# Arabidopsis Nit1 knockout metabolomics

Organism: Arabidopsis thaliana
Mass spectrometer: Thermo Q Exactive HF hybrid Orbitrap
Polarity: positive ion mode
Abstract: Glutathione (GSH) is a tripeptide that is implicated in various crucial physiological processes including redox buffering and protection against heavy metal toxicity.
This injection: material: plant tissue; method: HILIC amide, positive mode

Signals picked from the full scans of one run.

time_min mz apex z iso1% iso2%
10.19 276.4578 7.9e5 - - -
10.19 267.9279 7.4e5 - - -
10.19 108.5365 7.3e5 - - -
10.19 133.9763 6.9e5 - - -
10.19 353.4202 6.6e5 - - -
10.19 368.8428 6.0e5 - - -
10.19 524.8658 5.6e5 - - -
10.19 386.3777 5.6e5 - - -
10.19 177.9484 2.6e6 - - -
10.19 325.9171 2.0e6 - - -
10.19 236.9856 1.8e6 - - -
10.19 145.0005 1.7e6 - - -
10.19 195.9590 1.7e6 - - -
10.19 307.9065 1.7e6 - - -
10.19 348.9332 1.5e6 - - -
10.19 409.8697 1.1e6 - - -
10.19 316.0531 9.4e5 - - -
10.19 350.8324 8.8e5 - - -
10.19 341.9124 8.6e5 - - -
10.19 276.9332 8.4e5 - - -
10.19 171.9920 8.0e5 - - -
10.19 397.8861 7.3e5 - - -
10.19 350.4420 6.8e5 - - -
10.19 385.3964 6.3e5 - - -
10.19 302.9277 5.4e5 - - -
10.20 127.9906 1.2e6 - - -
10.20 147.9897 9.3e5 - - -
10.20 125.9791 7.5e5 - - -
10.20 214.1014 6.5e5 - - -
10.20 92.5224 6.0e5 - - -
10.21 85.9631 1.4e6 - - -
10.22 298.0425 7.6e5 - - -
10.23 387.8975 5.5e5 - - -
10.24 146.1744 6.6e5 - - -
10.26 308.2184 5.2e6 1 15 -
10.27 146.1599 1.1e6 - - -
10.27 125.9810 1.1e6 - - -
10.28 84.9629 7.7e5 - - -
10.29 184.0033 1.1e6 - - -
10.31 118.0864 2.2e6 - - -
10.31 77.0390 7.6e5 - - -
10.32 142.9767 8.1e5 - - -
10.34 88.0758 4.8e6 - - -
10.35 214.1004 7.5e5 - - -
10.37 88.0758 4.8e6 - - -
10.37 184.0736 8.9e5 - - -
10.38 112.1122 3.3e6 - - -
10.39 214.1011 9.5e5 - - -
10.39 88.0233 9.1e5 - - -
10.39 99.5313 1.5e6 - - -
10.39 77.0390 6.9e5 - - -
10.42 88.0759 4.9e6 - - -
10.42 74.0966 2.5e6 - - -
10.43 77.0390 5.6e5 - - -
10.47 214.0804 8.4e5 - - -
10.47 216.0948 6.3e5 - - -
10.49 74.0967 2.2e6 - - -
10.51 74.0966 2.5e6 - - -
10.51 61.0400 1.1e6 - - -
10.53 72.0811 1.4e6 - - -
10.54 118.0864 3.0e6 - - -
10.54 102.0551 9.4e5 - - -
10.55 74.0966 2.5e6 - - -
10.55 118.0653 1.8e6 - - -
10.57 74.0965 2.4e6 - - -
10.57 112.1122 1.8e6 - - -
10.60 143.9971 2.9e6 - - -
10.61 118.0864 2.9e6 - - -
10.61 146.1600 5.8e5 - - -
10.66 118.0653 1.6e6 - - -
10.66 84.0445 1.1e6 - - -
10.68 74.0966 2.1e6 - - -
10.68 118.0653 1.5e6 - - -
10.68 84.9598 4.9e6 - - -
10.68 118.0864 3.0e6 - - -
10.69 77.0390 7.4e5 - - -
10.71 74.0965 2.5e6 - - -
10.72 118.0864 3.0e6 - - -
10.76 84.0445 1.1e6 - - -
10.77 61.0399 1.3e6 - - -
10.78 74.0965 2.6e6 - - -
10.78 79.0213 7.7e5 - - -
10.82 84.9598 3.5e6 - - -
10.82 77.0390 6.8e5 - - -
10.82 130.0500 1.6e6 - - -
10.83 74.0966 2.1e6 - - -
10.85 163.1331 2.6e6 - - -
10.85 61.0400 1.4e6 - - -
10.85 102.0551 8.7e5 - - -
10.85 84.0446 1.3e6 - - -
10.86 129.1388 2.7e6 - - -
10.86 74.0966 2.6e6 - - -
10.92 214.1014 9.3e5 1 10 -
10.92 61.0400 1.4e6 - - -
10.95 84.0446 1.1e6 - - -
10.95 112.1122 7.3e5 - - -
10.97 118.0864 3.5e6 - - -
10.97 74.0966 2.5e6 - - -
10.97 129.1388 2.3e6 - - -
10.97 84.0446 1.5e6 - - -
10.98 102.0551 8.9e5 1 3 -
10.99 84.9599 2.3e6 - - -
10.99 61.0400 1.4e6 - - -
11.00 129.1388 2.0e6 - - -
11.07 118.0653 1.8e6 - - -
11.07 102.0552 1.0e6 - - -
11.08 72.0809 9.4e5 - - -
11.09 77.0390 8.5e5 - - -
11.10 79.0214 7.6e5 - - -
11.13 130.0501 2.1e6 - - -
11.15 118.0864 3.6e6 - - -
11.15 74.0602 5.9e5 - - -
11.16 74.0966 2.2e6 - - -
11.17 84.9598 1.4e6 - - -
11.17 125.9865 3.2e6 - - -
11.19 74.0966 2.3e6 - - -
11.20 79.0214 7.6e5 - - -
11.21 129.1388 1.2e6 - - -
11.22 84.9598 1.6e6 - - -
11.23 74.0966 2.2e6 - - -
11.26 84.9599 1.4e6 - - -
11.27 214.0804 9.5e5 - - -
11.28 84.9599 1.3e6 - - -
11.28 79.0214 6.9e5 - - -
11.29 102.0551 9.3e5 - - -
11.29 214.0994 9.0e5 - - -
11.30 118.0864 3.7e6 - - -
11.30 118.0653 1.7e6 - - -
11.31 61.0400 1.6e6 - - -
11.32 84.0446 1.4e6 - - -
11.33 77.0390 7.8e5 1 5 -
11.33 233.1124 6.4e5 - - -
11.34 84.9599 1.2e6 - - -
11.36 130.0501 2.2e6 - - -
11.36 74.0966 1.9e6 - - -
11.36 74.0966 2.0e6 - - -
11.36 61.0400 1.5e6 - - -
11.36 118.0654 1.3e6 - - -
11.38 79.0214 7.3e5 - - -
11.39 72.0809 6.9e5 - - -
11.41 84.0446 1.2e6 - - -
11.42 74.0966 1.9e6 - - -
11.42 61.0400 1.8e6 1 1 -
11.42 118.0864 3.4e6 - - -
11.45 84.9599 1.0e6 - - -
11.46 118.0864 3.5e6 - - -
11.46 74.0966 2.1e6 - - -
11.47 84.0446 1.4e6 - - -
11.47 132.0479 8.1e5 1 5 -
11.47 214.0804 1.0e6 - - -
11.49 74.0966 2.2e6 - - -
11.49 102.0552 1.0e6 - - -
11.49 79.0214 8.4e5 - - -
11.50 84.9599 1.1e6 - - -
11.52 61.0400 1.8e6 - - -
11.52 118.0654 1.7e6 - - -
11.54 118.0864 3.7e6 - - -
11.54 202.1263 1.3e6 - - -
11.54 191.1216 6.0e5 - - -
11.55 130.0501 2.2e6 - - -
11.55 84.0446 1.5e6 - - -
11.55 61.0400 1.8e6 - - -
11.56 77.0390 7.6e5 1 5 -
11.60 203.2234 2.7e6 1 11 -
11.61 74.0967 1.8e6 - - -
11.61 102.0551 1.1e6 - - -
11.63 74.0966 2.0e6 - - -
11.64 148.0593 7.5e5 - - -
11.64 79.0214 7.5e5 - - -
11.65 214.0803 8.2e5 - - -
11.68 259.1479 1.4e6 - - -
11.70 141.0006 2.4e6 - - -
11.70 141.9588 6.5e5 - - -
11.70 163.1331 2.4e6 - - -
11.71 160.0793 9.5e5 - - -
11.75 118.0864 3.8e6 - - -
11.75 74.0966 2.4e6 - - -
11.75 61.0400 2.0e6 - - -
11.75 125.9864 1.4e6 - - -
11.75 147.0669 1.0e6 - - -
11.75 144.9824 1.0e6 - - -
11.75 79.0214 8.2e5 - - -
11.75 182.9854 6.4e5 - - -
11.75 118.0653 1.7e6 - - -
11.78 77.0390 7.6e5 - - -
11.80 74.0966 1.9e6 - - -
11.83 74.0966 2.3e6 - - -
11.83 84.0446 1.4e6 - - -
11.83 79.0213 7.6e5 - - -
11.88 79.0213 7.3e5 - - -
11.91 61.0400 1.7e6 - - -
11.92 125.9864 1.0e6 - - -
11.92 102.0551 8.0e5 - - -
11.95 214.1021 9.0e5 - - -
11.96 61.0400 1.9e6 - - -
11.96 214.0804 8.2e5 - - -
11.97 118.0864 3.4e6 - - -
11.98 146.1654 5.0e6 - - -
11.98 102.0551 8.2e5 - - -
11.98 79.0214 7.5e5 - - -
11.98 72.0809 6.3e5 - - -
12.01 102.0551 7.0e5 - - -
12.02 118.0655 1.4e6 1 13 -
12.03 125.9864 9.4e5 1 5 -
12.06 118.0864 3.1e6 - - -
12.06 84.0446 1.1e6 - - -
12.06 79.0214 6.8e5 - - -
12.11 125.9864 7.8e5 - - -
12.12 84.0446 1.1e6 - - -
12.13 74.0966 2.1e6 - - -
12.13 118.0653 1.8e6 - - -
12.13 102.0551 7.4e5 1 3 -
12.13 79.0213 7.0e5 - - -
12.15 61.0400 1.8e6 - - -
12.16 74.0965 2.0e6 - - -
12.19 214.0994 8.2e5 - - -
12.19 77.0390 7.0e5 - - -
12.19 61.0400 1.7e6 - - -
12.21 79.0214 7.4e5 - - -
12.21 118.0864 3.2e6 - - -
12.21 61.0400 1.9e6 - - -
12.21 84.0446 1.0e6 - - -
12.24 107.9670 6.3e5 - - -
12.25 146.1654 4.8e6 - - -
12.25 74.0966 2.1e6 - - -
12.25 118.0653 1.7e6 - - -
12.25 102.0551 7.2e5 - - -
12.25 102.1279 6.0e5 - - -
12.26 118.0864 3.2e6 - - -
12.27 130.0501 1.8e6 - - -
12.27 84.0446 1.1e6 - - -
12.28 61.0400 1.7e6 - - -
12.28 125.9864 6.2e5 - - -
12.31 74.0966 1.7e6 - - -
12.31 118.0653 1.7e6 - - -
12.32 79.0213 7.2e5 - - -
12.33 130.0501 1.8e6 - - -
12.35 118.0652 1.5e6 - - -
12.35 79.0213 5.4e5 - - -
12.36 214.0777 9.6e5 - - -
12.37 118.0653 1.6e6 - - -
12.39 61.0399 1.8e6 - - -
12.41 79.0213 5.9e5 - - -
12.41 118.0653 1.7e6 - - -
12.41 84.0445 1.1e6 - - -
12.43 107.9669 8.4e5 - - -
12.45 146.1653 3.8e6 - - -
12.45 118.0864 2.8e6 - - -
12.49 146.1654 4.1e6 - - -
12.49 118.0864 2.9e6 - - -
12.49 118.0653 1.7e6 1 10 -
12.49 102.0551 6.5e5 - - -
12.49 79.0213 5.9e5 - - -
12.50 74.0966 1.9e6 - - -
12.51 84.0445 9.9e5 - - -
12.53 118.0653 1.7e6 - - -
12.55 102.1279 7.3e5 - - -
12.60 79.0214 5.8e5 - - -
12.60 102.0551 5.7e5 - - -
12.61 118.0864 2.7e6 - - -
12.61 118.0653 1.7e6 - - -
12.62 74.0966 1.8e6 - - -
12.62 84.0446 1.0e6 - - -
12.64 107.9671 9.2e5 - - -
12.66 214.0804 7.0e5 - - -
12.67 118.0864 2.7e6 - - -
12.68 61.0400 1.8e6 - - -
12.68 107.9669 1.0e6 - - -
12.68 102.1279 7.0e5 - - -
12.68 74.0965 1.9e6 - - -
12.69 84.0446 1.1e6 - - -
12.70 107.9669 9.7e5 - - -
12.70 79.0213 5.8e5 - - -
12.71 214.1012 6.9e5 - - -
12.74 118.0653 1.7e6 - - -
12.74 102.1279 7.1e5 - - -
12.74 146.1653 2.8e6 - - -
12.74 118.0864 2.7e6 - - -
12.76 77.0390 6.3e5 1 7 -
12.77 74.0967 1.5e6 - - -
12.77 107.9671 9.1e5 - - -
12.77 102.1279 6.6e5 - - -
12.78 107.9669 1.1e6 - - -
12.79 214.1011 8.1e5 1 12 -
12.80 118.0864 2.4e6 - - -
12.81 146.1653 2.7e6 - - -
12.81 118.0653 1.7e6 - - -
12.81 74.0965 1.6e6 - - -
12.81 84.0446 1.1e6 1 6 -
12.83 61.0400 1.6e6 - - -
12.83 214.1003 9.0e5 - - -
12.84 163.1331 2.4e6 - - -
12.84 214.0804 7.4e5 - - -
12.85 74.0965 1.7e6 - - -
12.85 118.0653 1.8e6 - - -
12.85 102.1279 7.3e5 - - -
12.86 130.0501 1.8e6 - - -
12.86 74.0966 1.5e6 - - -
12.86 107.9669 1.2e6 - - -
12.86 84.0445 9.7e5 - - -
12.88 61.0399 1.6e6 - - -
12.91 118.0654 1.6e6 - - -
12.91 84.0446 1.1e6 - - -
12.95 88.0758 5.2e6 - - -
12.95 118.0864 2.5e6 - - -
12.95 61.0400 1.6e6 - - -
12.95 233.1863 5.7e5 - - -
12.98 118.0653 1.8e6 - - -
12.98 84.0446 9.0e5 - - -
13.00 107.9669 1.2e6 - - -
13.06 214.0804 8.7e5 - - -
13.06 214.1020 7.6e5 - - -
13.06 77.0390 6.9e5 - - -
13.06 102.1279 7.9e5 - - -
13.09 88.0758 4.7e6 - - -
13.09 118.0653 1.8e6 - - -
13.10 118.0864 2.2e6 - - -
13.10 118.0654 1.6e6 - - -
13.10 61.0400 1.4e6 - - -
13.10 84.0445 8.9e5 - - -
13.11 74.0966 1.6e6 - - -
13.11 102.1279 8.0e5 - - -
13.13 61.0400 1.5e6 - - -
13.14 118.0654 1.5e6 - - -
13.16 107.9669 1.1e6 - - -
13.16 102.1279 8.0e5 - - -
13.18 118.0864 2.0e6 - - -
13.18 74.0966 1.5e6 - - -
13.18 107.9671 1.1e6 - - -
13.18 92.0370 5.5e5 - - -
13.24 118.0654 1.3e6 - - -
13.24 214.0993 9.6e5 - - -
13.25 118.0653 1.8e6 - - -
13.25 84.0445 9.5e5 - - -
13.26 107.9669 1.2e6 - - -
13.26 102.1279 8.4e5 1 10 -
13.26 92.0370 6.5e5 - - -
13.29 61.0400 1.5e6 - - -
13.29 88.0758 4.3e6 - - -
13.29 74.0965 1.5e6 - - -
13.29 118.0866 1.5e6 - - -
13.33 61.0399 1.5e6 - - -
13.33 146.1653 9.5e5 - - -
13.33 102.1279 8.9e5 - - -
13.35 118.0653 1.9e6 - - -
13.35 74.0966 1.5e6 - - -
13.35 102.1279 8.6e5 - - -
13.39 84.0446 7.9e5 - - -
13.41 102.1279 8.4e5 - - -
13.41 61.0400 1.4e6 - - -
13.44 88.0758 4.1e6 - - -
13.44 74.0966 1.6e6 - - -
13.45 88.0759 4.0e6 - - -
13.45 74.0966 1.3e6 - - -
13.45 84.0446 9.3e5 - - -
13.45 102.1279 9.2e5 - - -
13.48 61.0400 1.4e6 - - -
13.51 163.1331 2.2e6 - - -
13.52 102.1279 8.2e5 - - -
13.53 118.0654 1.5e6 - - -
13.54 61.0400 1.3e6 - - -
13.55 61.0400 1.4e6 - - -
13.57 74.0965 1.4e6 - - -
13.57 102.1279 8.7e5 - - -
13.57 118.0864 1.3e6 - - -
13.58 118.0864 1.2e6 - - -
13.58 118.0653 1.9e6 - - -
13.61 84.0446 8.3e5 - - -
13.62 74.0966 1.2e6 - - -
13.62 102.1279 8.8e5 - - -
13.63 74.0966 1.2e6 - - -
13.63 163.1330 2.2e6 - - -
13.63 118.0864 1.2e6 - - -
13.64 107.9669 9.2e5 - - -
13.65 61.0399 1.3e6 - - -
13.65 74.0966 1.2e6 - - -
13.70 130.0501 1.5e6 - - -
13.70 88.0759 3.9e6 - - -
13.70 61.0400 1.2e6 - - -
13.70 144.9824 7.3e5 - - -
13.71 107.9670 8.0e5 - - -
13.72 84.0446 7.4e5 - - -
13.73 92.0370 8.4e5 - - -
13.74 88.0759 3.9e6 - - -
13.74 118.0864 1.1e6 - - -
13.74 102.1279 8.1e5 - - -
13.76 141.0006 2.0e6 - - -
13.76 214.0804 7.0e5 - - -
13.77 61.0400 1.3e6 - - -
13.77 74.0966 1.3e6 - - -
13.78 102.1279 8.0e5 - - -
13.81 102.1279 8.7e5 - - -
13.81 88.0758 3.9e6 - - -
13.82 163.1331 2.3e6 - - -
13.82 118.0864 9.7e5 - - -
13.85 130.0501 1.6e6 - - -
13.86 77.0390 6.0e5 - - -
13.86 88.0759 3.7e6 - - -
13.87 107.9670 5.4e5 - - -
13.88 88.0759 3.8e6 - - -
